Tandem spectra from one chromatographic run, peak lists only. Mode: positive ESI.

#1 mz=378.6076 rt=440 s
over 10%: 97.9540, 175.0553, 195.1204, 227.1300, 241.0792, 289.1304, 317.9542, 350.2777, 363.3213, 369.1350

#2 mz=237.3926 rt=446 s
over 10%: 111.1155, 132.0775, 139.1501, 149.1316, 214.0868, 216.2025, 219.2097, 222.1135

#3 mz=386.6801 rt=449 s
over 10%: 250.0819, 322.3134, 324.8006, 326.0208, 338.3709, 360.2507, 368.3872, 369.3831, 369.4202, 384.2693

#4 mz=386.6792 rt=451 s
over 10%: 272.0664, 384.1918
up to 10%: 140.9869, 246.7331, 253.0197, 273.0750, 291.9915, 327.7620, 345.2344, 384.7455

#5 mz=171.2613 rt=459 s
over 10%: 111.1161, 114.0268, 128.9486, 142.8931

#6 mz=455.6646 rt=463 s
over 10%: 133.0881, 187.1112, 284.0305, 348.2540, 360.9653, 365.1085, 423.2846, 424.7923, 436.2390, 438.3441

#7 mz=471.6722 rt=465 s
over 10%: 195.0781, 222.1051, 310.2792, 356.0079, 360.0283, 365.3327, 401.2625, 407.0901, 450.3674, 468.9553

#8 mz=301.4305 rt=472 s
over 10%: 118.0877, 141.1641, 155.1374, 202.1912, 222.2206, 245.2011, 257.2429, 258.2495, 259.2026, 260.2094

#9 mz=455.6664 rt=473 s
over 10%: 123.0175, 136.9483, 183.1129, 244.2143, 287.1432, 373.2037, 386.2646, 415.2505, 439.2392, 453.2211

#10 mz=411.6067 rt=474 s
over 10%: 134.9973, 140.0623, 267.1808, 303.1826, 328.1003, 349.9484, 363.3005, 366.1882, 366.9119, 394.3944

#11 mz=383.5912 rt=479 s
over 10%: 146.0327, 150.9833, 158.9976, 171.1186, 314.2013, 341.1834, 353.2627, 358.7809, 364.3988, 381.2963

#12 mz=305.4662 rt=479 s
over 10%: 143.0882, 203.1578, 207.0985, 232.7896, 303.1024
up to 10%: 167.1471

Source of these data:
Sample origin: Homo sapiens
MS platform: maXis
Preparation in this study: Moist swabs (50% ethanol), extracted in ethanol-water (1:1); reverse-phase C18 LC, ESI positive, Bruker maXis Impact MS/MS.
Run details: extract: ethanol-water (1:1); method: electrospray ionization (positive), C18 reverse phase, maXis Impact; clinical group: healthy; material: skin swab
Project: 3D molecular analysis of skin surface -man -Woman. MS/MS Data
